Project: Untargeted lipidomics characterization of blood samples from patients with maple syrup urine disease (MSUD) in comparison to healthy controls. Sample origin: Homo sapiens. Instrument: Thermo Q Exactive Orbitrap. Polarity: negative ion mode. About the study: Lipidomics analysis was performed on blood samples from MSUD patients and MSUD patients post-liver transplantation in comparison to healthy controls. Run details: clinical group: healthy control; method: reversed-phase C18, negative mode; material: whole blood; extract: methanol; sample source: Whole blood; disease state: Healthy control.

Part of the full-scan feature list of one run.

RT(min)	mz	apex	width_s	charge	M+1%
0.19	329.031	7.7e7	3	1	10
0.19	313.053	7.1e7	3	1	19
0.19	348.001	1.5e7	5	-	-
0.19	611.145	1.3e7	4	-	-
0.19	347.003	6.0e6	3	-	-
0.19	352.997	5.9e6	3	-	-
0.19	305.069	3.7e6	4	2	27
0.19	354.994	3.2e6	3	-	-
0.19	134.893	2.1e6	3	-	-
0.19	356.993	2.0e6	3	-	-
0.19	633.127	1.9e6	3	-	-
0.19	649.096	1.8e6	3	-	-
0.19	426.023	1.6e6	5	-	-
0.19	348.998	1.6e6	3	-	-
0.19	338.989	9.7e5	7	-	-
0.19	136.890	6.6e5	3	-	-
0.21	215.033	5.8e7	4	1	7
0.21	306.077	2.8e7	3	-	-
0.21	167.020	2.2e7	4	-	-
0.21	351.012	1.6e7	5	1	10
0.21	335.035	1.5e7	5	1	18
0.21	164.011	1.5e7	5	2	11
0.21	343.995	1.0e7	5	-	-
0.21	347.040	8.7e6	5	-	-
0.21	191.019	5.7e6	3	-	-
0.21	187.006	5.5e6	7	1	8
0.21	366.987	4.4e6	5	-	-
0.21	328.059	4.1e6	4	-	-
0.21	145.061	3.7e6	5	-	-
0.21	128.034	1.9e6	5	-	-
0.21	369.983	1.8e6	5	-	-
0.21	132.029	1.8e6	4	-	-
0.21	368.985	1.7e6	5	-	-
0.21	147.029	9.9e5	3	-	-
0.21	284.033	9.4e5	5	-	-
0.21	172.991	8.5e5	4	-	-
0.21	212.002	7.9e5	4	-	-
0.21	165.040	7.9e5	3	-	-
0.21	272.089	7.9e5	3	-	-
0.21	709.035	6.6e5	4	-	-
0.21	369.022	6.6e5	5	-	-
0.21	404.998	6.3e5	10	-	-
0.21	671.081	5.8e5	4	-	-
0.21	168.990	5.7e5	5	-	-
0.21	385.957	5.3e5	5	-	-
0.21	384.959	3.9e5	5	-	-
0.21	243.062	3.6e5	5	-	-
0.21	149.045	3.1e5	5	-	-
0.21	693.064	3.0e5	5	-	-
0.23	433.014	1.7e6	5	-	-
0.23	448.990	1.3e6	6	-	-
0.23	417.038	1.1e6	5	-	-
0.23	286.934	9.3e5	7	-	-
0.23	203.020	9.2e5	6	-	-
0.23	154.061	7.5e5	6	-	-
0.23	135.030	6.7e5	6	-	-
0.23	180.066	4.8e5	6	-	-
0.23	129.054	4.3e5	6	-	-
0.23	168.027	2.8e5	5	-	-
0.23	384.996	2.6e5	6	-	-
0.25	179.055	4.2e6	6	1	6
0.25	171.027	3.3e6	5	-	-
0.25	130.086	1.7e6	5	-	-
0.25	264.952	1.7e6	8	-	-
0.25	378.956	1.4e6	5	-	-
0.25	296.953	1.3e6	6	-	-
0.25	212.090	1.3e6	4	-	-
0.25	280.979	1.2e6	4	-	-
0.25	164.071	1.0e6	6	-	-
0.25	227.065	7.9e5	5	-	-
0.25	223.082	7.8e5	7	-	-
0.25	198.074	7.7e5	4	-	-
0.25	178.972	7.4e5	5	-	-
0.25	460.959	7.3e5	6	-	-
0.25	132.945	6.6e5	6	-	-
0.25	170.043	6.4e5	4	-	-
0.25	515.017	6.2e5	5	-	-
0.25	380.953	6.0e5	5	-	-
0.25	530.992	5.7e5	5	-	-
0.25	214.949	5.2e5	5	-	-
0.25	161.045	5.0e5	7	-	-
0.25	298.950	5.0e5	7	-	-
0.25	200.054	4.2e5	4	-	-
0.25	282.958	4.2e5	5	-	-
0.25	253.031	3.7e5	7	-	-
0.25	542.962	3.6e5	6	-	-
0.25	612.994	3.6e5	5	-	-
0.25	187.001	3.4e5	6	-	-
0.25	534.893	3.4e5	4	-	-
0.25	464.964	3.2e5	5	-	-
0.25	462.957	3.2e5	5	-	-
0.25	546.966	3.1e5	6	-	-
0.25	550.866	2.9e5	6	-	-
0.25	364.979	2.9e5	4	-	-
0.25	444.986	2.9e5	4	-	-
0.25	468.863	2.6e5	5	-	-
0.25	470.860	2.6e5	4	-	-
0.25	552.864	2.4e5	6	-	-
0.27	305.023	5.9e6	7	-	-
0.27	387.027	3.7e6	7	-	-
0.27	239.077	1.5e6	6	-	-
0.27	394.930	1.3e6	7	-	-
0.27	476.933	1.0e6	7	1	10
0.27	410.904	8.4e5	8	-	-
0.27	312.927	8.2e5	7	-	-
0.27	558.936	7.4e5	6	-	-
0.27	298.932	6.6e5	6	-	-
0.27	246.075	6.4e5	5	-	-
0.27	203.082	6.3e5	6	-	-
0.27	396.927	5.6e5	7	-	-
0.27	314.906	4.7e5	7	-	-
0.27	412.901	4.6e5	6	-	-
0.27	314.924	3.5e5	7	-	-
0.27	560.934	3.4e5	5	-	-
0.27	263.013	3.4e5	6	-	-
0.27	658.914	2.9e5	6	-	-
0.27	838.891	2.5e5	6	-	-
0.27	478.912	2.4e5	6	-	-
0.29	141.016	4.2e7	8	1	5
0.29	156.990	1.7e7	8	1	5
0.29	320.997	8.2e6	6	1	8
0.29	418.974	7.8e6	6	1	10
0.29	403.000	6.5e6	7	1	11
0.29	223.020	6.4e6	7	1	7
0.29	336.971	5.3e6	7	1	9
0.29	500.978	4.7e6	6	1	15
0.29	434.948	4.6e6	7	1	11
0.29	238.994	4.5e6	7	1	7
0.29	516.951	4.1e6	6	1	14
0.29	598.955	3.3e6	6	1	14
0.29	485.004	2.8e6	7	1	14
0.29	582.981	2.5e6	6	1	17
0.29	614.928	2.5e6	6	1	14
0.29	532.925	2.1e6	6	1	12
0.29	680.958	1.8e6	6	1	17
0.29	696.932	1.7e6	6	1	20
0.29	352.945	1.7e6	7	1	10
0.29	567.007	1.2e6	6	1	14
0.29	778.935	1.2e6	6	1	15
0.29	450.922	1.1e6	7	1	12
0.29	664.984	1.1e6	6	1	19
0.29	254.968	1.1e6	7	-	-
0.29	630.902	1.0e6	5	1	13
0.29	376.964	9.9e5	6	-	-
0.29	474.941	9.8e5	6	-	-
0.29	794.908	9.2e5	5	1	21
0.29	492.907	9.0e5	6	-	-
0.29	574.910	8.9e5	6	1	11
0.29	458.967	8.9e5	6	-	-
0.29	762.961	8.4e5	6	1	19
0.29	590.884	7.9e5	6	1	11
0.29	360.990	7.3e5	6	-	-
0.29	622.916	6.8e5	6	-	-
0.29	672.887	6.5e5	6	-	-
0.29	540.913	6.4e5	6	-	-
0.29	876.912	6.2e5	5	-	-
0.29	392.938	6.2e5	6	-	-
0.29	720.893	5.7e5	5	-	-
0.29	754.890	5.6e5	5	-	-
0.29	860.938	5.4e5	5	-	-
0.29	490.915	5.3e5	6	-	-
0.29	654.864	5.2e5	5	-	-
0.29	656.914	5.2e5	6	-	-
0.29	508.881	5.1e5	7	-	-
0.29	704.919	4.9e5	5	-	-
0.29	802.897	4.9e5	5	-	-
0.29	278.987	4.8e5	6	-	-
0.29	556.944	4.8e5	6	-	-
0.29	494.905	4.7e5	7	-	-
0.29	770.864	4.6e5	6	-	-
0.29	688.861	4.6e5	6	-	-
0.29	818.871	4.6e5	5	-	-
0.29	294.961	4.2e5	6	-	-
0.29	572.918	4.1e5	5	-	-
0.29	606.942	4.0e5	5	-	-
0.29	540.970	3.9e5	6	-	-
0.29	916.850	3.8e5	9	-	-
0.29	746.987	3.7e5	6	-	-
0.29	524.938	3.7e5	5	-	-
0.29	852.867	3.7e5	6	-	-
0.29	649.010	3.7e5	6	-	-
0.29	752.841	3.6e5	5	-	-
0.29	834.845	3.6e5	5	-	-
0.29	606.858	3.4e5	6	-	-
0.29	738.916	3.3e5	6	-	-
0.29	974.888	3.2e5	5	-	-
0.29	442.993	3.2e5	6	-	-
0.29	844.964	3.2e5	5	-	-
0.29	786.839	3.2e5	5	-	-
0.29	674.887	3.2e5	6	-	-
0.29	900.875	3.1e5	9	-	-
0.29	328.901	3.1e5	7	-	-
0.29	794.826	3.1e5	4	-	-
0.29	786.922	3.0e5	4	-	-
0.29	510.878	3.0e5	6	-	-
0.29	836.894	2.9e5	6	-	-
0.29	712.823	2.7e5	5	-	-
0.29	360.932	2.7e5	5	-	-
0.29	181.009	2.7e5	6	-	-
0.29	458.910	2.7e5	5	-	-
